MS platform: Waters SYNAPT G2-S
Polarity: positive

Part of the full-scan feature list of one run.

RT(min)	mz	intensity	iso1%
3.24	137.958	3.8e2	-
3.24	270.873	1.1e2	-
3.25	117.929	4.5e2	-
3.25	71.926	1.6e2	-
3.27	208.933	2.1e2	-
3.27	184.917	1.3e2	-
3.27	122.054	1.1e2	-
3.28	143.952	2.0e2	-
3.28	229.128	1.1e2	-
3.28	96.967	9.3e1	-
3.28	232.930	6.1e1	-
3.30	134.936	3.4e2	-
3.30	281.085	1.7e2	-
3.30	88.977	1.0e2	-
3.30	276.895	7.2e1	-
3.31	120.005	1.7e2	-
3.31	260.922	1.3e2	-
3.31	90.973	1.1e2	-
3.32	98.966	3.2e2	-
3.32	166.950	2.1e2	-
3.32	168.946	1.9e2	-
3.32	131.076	1.6e2	-
3.32	217.850	3.5e2	-
3.32	218.916	3.3e2	-
3.32	241.875	2.4e2	-
3.32	226.863	7.2e1	-
3.35	114.941	5.5e1	-
3.36	136.055	2.3e2	-
3.36	429.221	2.1e2	-
3.36	158.967	2.0e2	-
3.36	182.953	2.0e2	-
3.36	192.931	1.7e2	-
3.37	141.928	1.8e2	-
3.37	101.960	1.6e2	-
3.37	157.954	1.3e2	-
3.37	207.974	9.8e1	-
3.38	208.933	2.5e2	-
3.38	171.140	2.4e2	-
3.38	179.055	2.2e2	-
3.38	170.089	1.2e2	-
3.38	218.854	1.1e2	-
3.38	219.922	1.1e2	-
3.38	114.965	1.6e2	-
3.38	210.923	1.4e2	-
3.38	185.914	1.3e2	-
3.38	272.867	1.0e2	-
3.39	138.945	2.3e2	-
3.39	175.912	1.7e2	-
3.39	150.907	1.6e2	-
3.39	197.118	1.6e2	-
3.39	93.970	1.4e2	-
3.39	193.896	1.4e2	-
3.39	130.002	8.5e1	-
3.40	161.089	2.0e2	-
3.40	280.857	1.4e2	-
3.40	145.947	1.3e2	-
3.40	194.898	9.9e1	-
3.41	201.856	1.1e2	-
3.41	165.903	1.0e2	-
3.41	152.895	9.1e1	-
3.41	161.005	2.5e2	-
3.41	258.873	2.3e2	-
3.41	145.922	2.0e2	-
3.41	184.876	1.9e2	-
3.41	186.916	1.4e2	-
3.42	134.935	2.6e2	-
3.42	213.876	1.9e2	-
3.42	301.063	1.3e2	-
3.42	217.092	1.0e2	-
3.42	193.908	8.8e1	-
3.43	94.960	1.9e2	-
3.43	165.975	1.3e2	-
3.43	126.968	8.8e1	-
3.43	177.118	1.7e2	-
3.43	201.877	1.4e2	-
3.43	274.865	1.4e2	-
3.43	242.868	1.2e2	-
3.43	234.921	8.3e1	-
3.43	160.958	7.0e1	-
3.43	110.956	5.7e1	-
3.45	280.082	5.2e2	-
3.45	191.934	3.1e2	-
3.45	202.885	1.4e2	-
3.45	428.016	1.0e2	-
3.46	268.896	2.6e2	-
3.46	156.035	2.5e2	-
3.46	181.975	2.1e2	-
3.46	209.970	2.1e2	-
3.46	139.957	2.1e2	-
3.47	78.981	1.9e2	-
3.47	92.962	1.3e2	-
3.48	140.954	2.7e2	-
3.48	217.849	2.1e2	-
3.48	141.929	1.8e2	-
3.48	154.961	1.8e2	-
3.48	187.915	1.7e2	-
3.48	285.857	1.4e2	-
3.48	173.861	1.1e2	-
3.49	114.958	2.6e2	-
3.49	173.922	1.7e2	-
3.49	98.980	1.3e2	-
3.49	145.028	1.1e2	-
3.50	195.921	2.0e2	-
3.51	131.924	2.6e2	-
3.51	214.905	2.3e2	-
3.51	210.923	1.3e2	-
3.53	301.060	2.5e2	-
3.53	115.964	1.1e2	-
3.53	140.060	7.1e1	-
3.53	216.085	6.4e1	-
3.56	241.875	2.7e2	-
3.56	170.088	2.0e2	-
3.56	202.884	1.2e2	-
3.56	155.966	1.0e2	-
3.58	101.959	1.6e2	-
3.58	247.883	1.1e2	-
3.58	110.004	9.0e1	-
3.59	182.951	2.6e2	-
3.59	219.048	1.9e2	-
3.59	93.970	1.3e2	-
3.59	194.946	1.1e2	-
3.60	99.966	1.5e2	-
3.60	131.998	1.1e2	-
3.60	168.946	1.0e2	-
3.60	280.858	1.0e2	-
3.60	220.925	8.8e1	-
3.62	95.969	2.8e2	-
3.62	113.935	1.0e2	-
3.63	114.964	2.6e2	-
3.63	258.874	2.3e2	-
3.63	219.044	1.8e2	-
3.63	124.948	1.4e2	-
3.63	178.900	1.2e2	-
3.63	157.954	1.1e2	-
3.63	122.055	8.4e1	-
3.64	191.934	3.0e2	-
3.64	223.897	2.4e2	-
3.64	217.852	1.6e2	-
3.64	182.182	8.6e1	-
3.64	102.008	3.9e2	-
3.64	98.967	2.7e2	-
3.64	133.920	1.8e2	-
3.64	184.915	1.5e2	-
3.64	201.854	1.1e2	-
3.65	268.897	2.7e2	-
3.65	98.964	2.3e2	-
3.65	181.978	1.8e2	-
3.66	115.959	2.4e2	-
3.66	138.958	2.2e2	-
3.66	149.017	1.9e2	-
3.66	182.955	1.9e2	-
3.66	150.907	1.9e2	-
3.68	111.963	2.9e2	-
3.68	140.954	2.2e2	-
3.68	114.942	8.8e1	-
3.69	116.970	2.7e2	-
3.69	118.081	2.0e2	-
3.69	125.981	1.8e2	-
3.69	177.119	1.7e2	-
3.69	209.971	1.3e2	-
3.69	302.804	1.1e2	-
3.69	152.051	9.1e1	-
3.71	171.141	2.6e2	-
3.71	56.940	7.1e1	-
3.71	413.245	1.8e2	-
3.71	161.090	1.6e2	-
3.71	136.917	1.4e2	-
3.71	117.954	1.3e2	-
3.72	155.968	1.2e2	-
3.72	101.958	9.2e1	-
3.72	80.941	7.2e1	-
3.73	108.956	2.6e2	-
3.73	166.953	2.2e2	-
3.73	179.982	1.8e2	-
3.73	226.863	1.1e2	-
3.73	194.943	1.1e2	-
3.76	230.878	5.2e2	-
3.78	137.958	3.0e2	-
3.78	236.927	2.3e2	-
3.78	165.903	1.3e2	-
3.78	70.939	1.3e2	-
3.78	396.777	1.2e2	-
3.78	242.873	1.2e2	-
3.78	186.891	1.2e2	-
3.78	102.949	8.9e1	-
3.79	130.002	2.1e2	-
3.79	145.947	9.5e1	-
3.80	168.948	1.6e2	-
3.80	218.857	1.1e2	-
3.80	184.915	9.4e1	-
3.80	183.104	2.9e2	-
3.80	214.907	2.6e2	-
3.80	105.028	1.3e2	-
3.80	280.855	1.2e2	-
3.80	179.056	1.2e2	-
3.81	182.955	2.8e2	-
3.81	166.951	2.6e2	-
3.81	140.063	1.5e2	-
3.81	318.776	7.8e1	-
3.81	262.848	2.2e2	-
3.81	274.866	1.5e2	-
3.81	279.850	1.3e2	-
3.81	207.975	1.1e2	-
3.81	219.045	7.3e1	-
3.82	161.005	2.2e2	-
3.82	241.876	1.9e2	-
3.82	183.924	1.6e2	-
3.82	136.915	1.1e2	-
3.83	94.961	2.4e2	-
3.83	197.884	9.8e1	-
3.83	392.798	6.5e1	-
3.83	167.909	3.3e2	-
3.83	175.911	1.4e2	-
3.83	429.221	1.3e2	-
3.83	173.862	7.0e1	-
3.84	197.119	1.6e2	-
3.84	78.981	9.6e1	-
3.85	137.958	3.0e2	-
3.85	90.973	1.4e2	-
3.85	142.954	1.1e2	-
3.85	177.947	1.1e2	-
3.86	246.847	2.4e2	-
3.86	145.923	2.2e2	-
3.86	137.955	2.1e2	-
3.86	176.975	1.6e2	-
3.87	156.033	2.1e2	-
3.87	124.951	2.1e2	-
3.87	125.979	1.5e2	-
3.87	158.964	1.3e2	-
3.88	191.931	4.8e2	-
3.88	236.927	3.0e2	-
3.88	173.921	7.5e1	-
3.88	115.959	1.7e2	-
3.88	218.857	1.1e2	-
3.89	111.963	3.6e2	-
3.89	182.952	2.7e2	-
3.89	95.969	2.6e2	-
3.89	219.925	2.1e2	-
3.89	114.961	1.8e2	-
3.89	150.906	1.0e2	-
3.89	141.977	2.8e2	-
3.89	138.965	2.4e2	-
3.89	192.931	1.7e2	-
3.89	258.870	1.6e2	-
3.89	92.962	7.9e1	-
3.90	241.872	3.9e2	-
3.90	268.902	1.5e2	-
3.90	157.953	1.1e2	-
3.90	109.963	8.7e1	-
3.92	99.965	2.6e2	-
3.92	113.935	1.2e2	-
3.92	185.882	1.2e2	-
3.93	268.895	3.0e2	-
3.93	193.897	1.8e2	-
3.93	104.004	4.8e2	-
3.93	102.009	4.0e2	-
3.93	139.957	3.4e2	-
3.93	185.916	1.6e2	-
3.93	121.966	1.6e2	-
3.93	295.823	1.0e2	-
3.94	217.847	2.2e2	-
3.94	241.868	1.9e2	-
3.94	138.945	1.6e2	-
3.94	413.246	1.5e2	-
3.94	229.847	1.1e2	-
3.94	158.953	5.3e2	-
3.94	197.118	1.4e2	-
3.94	71.926	1.3e2	-
3.94	187.914	1.2e2	-
3.94	169.897	9.1e1	-
3.98	136.925	4.1e2	-
3.98	213.878	3.2e2	-
3.98	189.928	1.6e2	-
3.98	163.031	1.4e2	-
3.98	176.978	1.2e2	-
3.98	101.960	1.1e2	-
3.99	161.089	2.0e2	-
3.99	140.955	1.7e2	-
3.99	202.886	1.3e2	-
3.99	280.857	1.2e2	-
3.99	186.916	1.2e2	-
4.00	140.988	1.5e2	-
4.00	230.874	1.4e2	-
4.00	98.980	1.2e2	-
4.00	150.906	1.0e2	-
4.01	428.012	2.8e2	-
4.01	208.932	2.7e2	-
4.01	282.849	1.5e2	-
4.01	177.941	1.5e2	-
4.01	301.064	1.3e2	-
4.01	168.946	1.2e2	-
4.01	131.923	2.5e2	-
4.01	223.896	2.4e2	-
4.01	272.867	1.6e2	-
4.01	99.967	1.3e2	-
4.01	141.929	1.2e2	-
4.01	78.981	1.0e2	-
4.01	295.818	5.1e1	-
4.02	142.951	1.5e2	-
4.02	70.939	1.2e2	-
4.02	96.968	8.0e1	-
4.02	207.972	5.9e1	-
4.03	156.034	4.0e2	-
4.03	201.877	2.0e2	-
4.03	159.962	1.1e2	-
4.03	128.966	9.7e1	-
4.03	114.955	8.2e1	-
4.04	217.092	1.8e2	-
4.04	152.050	1.4e2	-
4.04	210.922	1.4e2	-
4.04	149.901	1.0e2	-
4.04	208.899	5.3e1	-
4.05	213.878	2.6e2	-
4.05	161.004	2.3e2	-
4.05	429.220	1.3e2	-
4.05	131.076	1.2e2	-
4.05	177.119	7.2e1	-
4.05	181.100	5.0e1	-
4.06	246.851	4.1e2	-
4.06	187.114	6.1e1	-
4.07	114.960	2.9e2	-
4.07	219.043	1.7e2	-
4.07	175.910	1.4e2	-
4.07	191.908	1.4e2	-
4.07	191.923	1.4e2	-
4.07	173.922	1.4e2	-
4.07	130.002	9.7e1	-
4.07	347.798	9.1e1	-
4.08	171.140	2.7e2	-
4.08	134.936	1.8e2	-
4.08	296.890	1.2e2	-
4.08	197.896	1.1e2	-
4.08	194.108	4.4e2	-
4.08	138.958	2.6e2	-
4.08	141.929	2.0e2	-
4.08	183.923	2.0e2	-
4.08	178.901	1.3e2	-
4.08	154.960	7.8e1	-
4.08	348.051	5.5e1	-
4.09	114.965	1.8e2	-
4.09	395.656	1.7e2	-
4.09	192.932	1.1e2	-
4.09	133.921	1.0e2	-
4.10	268.898	4.0e2	-
4.10	246.848	2.7e2	-
4.10	98.980	2.6e2	-
4.10	218.859	2.2e2	-
4.10	179.980	1.7e2	-
4.10	136.055	2.0e2	-
4.10	260.925	2.0e2	-
4.10	125.980	2.0e2	-
4.10	413.244	1.6e2	-
4.10	186.948	1.0e2	-
4.11	117.929	4.3e2	-
4.11	217.095	3.2e2	-
4.11	290.841	1.3e2	-
4.11	113.933	9.8e1	-
4.11	138.945	9.4e1	-
4.11	236.926	3.3e2	-
4.11	100.952	3.1e2	-
4.11	118.081	2.6e2	-
4.11	93.970	9.2e1	-
4.13	138.965	2.7e2	-
4.13	268.896	2.6e2	-
4.13	142.952	2.4e2	-
4.13	194.924	1.5e2	-
4.13	136.915	1.2e2	-
4.13	307.844	1.2e2	-
4.13	275.872	7.6e1	-
4.14	187.915	1.4e2	-
4.14	188.930	8.9e1	-
4.16	111.963	2.8e2	-
4.16	150.907	2.0e2	-
4.16	197.119	1.7e2	-
4.16	155.966	1.5e2	-
4.16	169.898	1.4e2	-
4.16	112.045	1.3e2	-
4.16	101.960	1.0e2	-
4.18	152.048	1.8e2	-
4.18	80.942	1.5e2	-
4.18	156.070	1.2e2	-
4.19	181.978	3.2e2	-
4.19	218.918	2.8e2	-
4.19	258.870	2.1e2	-
4.19	186.915	1.7e2	-
4.19	202.883	9.6e1	-
4.20	301.061	1.9e2	-
4.20	120.005	1.4e2	-
4.20	177.118	1.3e2	-
4.20	130.059	1.2e2	-
4.20	165.973	1.0e2	-
4.21	183.104	2.0e2	-
4.21	145.923	1.9e2	-
4.21	168.947	1.6e2	-
4.21	125.958	1.4e2	-
4.21	258.873	2.1e2	-
4.21	151.915	1.7e2	-
4.21	121.966	2.0e2	-
4.21	98.966	1.8e2	-
4.21	187.116	1.2e2	-
